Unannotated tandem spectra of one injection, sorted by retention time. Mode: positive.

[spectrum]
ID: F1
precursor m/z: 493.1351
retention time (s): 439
m/z (Th)   RA
=====================
317.104    3.3
343.084    5.4
361.094    100.0
362.096    22.2
493.136    49.2

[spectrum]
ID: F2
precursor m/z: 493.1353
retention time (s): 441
m/z (Th)   RA
=====================
86.060     1.6
315.089    4.1
317.104    5.5
343.084    7.7
361.093    100.0
362.097    20.4
363.097    2.3
493.136    43.9

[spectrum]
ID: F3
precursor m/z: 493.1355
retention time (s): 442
m/z (Th)   RA
=====================
343.084    4.5
361.093    100.0
362.097    20.8
493.136    47.6

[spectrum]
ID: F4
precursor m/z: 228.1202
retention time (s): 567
m/z (Th)   RA
=====================
201.589    5.5
207.607    32.1
208.108    4.9
208.598    7.3
216.612    100.0
217.114    22.9
225.617    9.5

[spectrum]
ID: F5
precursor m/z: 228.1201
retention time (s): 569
m/z (Th)   RA
=====================
140.037    4.9
201.590    10.4
207.606    37.4
208.108    8.6
216.612    100.0
217.114    32.3
225.617    11.0

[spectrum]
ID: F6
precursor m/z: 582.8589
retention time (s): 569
m/z (Th)   RA
=====================
395.232    100.0
395.734    47.3
396.236    13.3
404.239    50.4
404.739    25.5
405.242    7.9
582.857    72.9

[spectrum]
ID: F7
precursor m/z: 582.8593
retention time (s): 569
m/z (Th)   RA
=====================
376.258    4.5
395.233    100.0
395.733    43.4
396.236    12.4
404.238    66.2
404.741    27.1
405.240    8.6
582.857    76.0

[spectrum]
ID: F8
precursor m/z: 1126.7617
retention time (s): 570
m/z (Th)   RA
=====================
376.259    100.0
377.262    22.3
378.265    2.4
394.270    2.5
751.510    22.0
752.512    10.5
753.515    2.2

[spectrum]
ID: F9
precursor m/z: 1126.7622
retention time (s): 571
m/z (Th)   RA
=====================
376.260    100.0
377.263    21.9
378.265    2.5
394.271    2.6
751.510    23.0
752.513    10.1
753.514    2.4

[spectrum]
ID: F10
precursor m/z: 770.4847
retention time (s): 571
m/z (Th)   RA
=====================
376.259    9.3
377.262    2.7
393.287    4.9
394.287    1.9
395.232    3.7
395.735    1.8
398.241    100.0
399.245    13.9
400.248    1.5
404.239    2.0
404.741    1.1
582.858    3.3
583.358    2.4

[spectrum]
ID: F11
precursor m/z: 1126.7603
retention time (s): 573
m/z (Th)   RA
=====================
376.260    100.0
377.263    21.3
394.271    4.4
751.512    32.1
752.514    14.3

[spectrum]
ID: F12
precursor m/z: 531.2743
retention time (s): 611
m/z (Th)   RA
=====================
91.054     3.8
111.044    3.4
119.086    100.0
120.089    7.3
133.065    14.8
263.129    3.8
529.278    10.9
531.275    6.6

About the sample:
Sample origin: Burkholderia cenocepacia
Instrument: impact II
Medium: M9 minimal medium
Genotype: hmgA mutant (pyomelanin-producing)
Method: positive mode, impact II
Strain: K56-2
Project: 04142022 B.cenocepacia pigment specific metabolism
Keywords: Burkholderia cenocepacia, pyomelanin, biotransformation, methylthiolation, SCFM2
Repository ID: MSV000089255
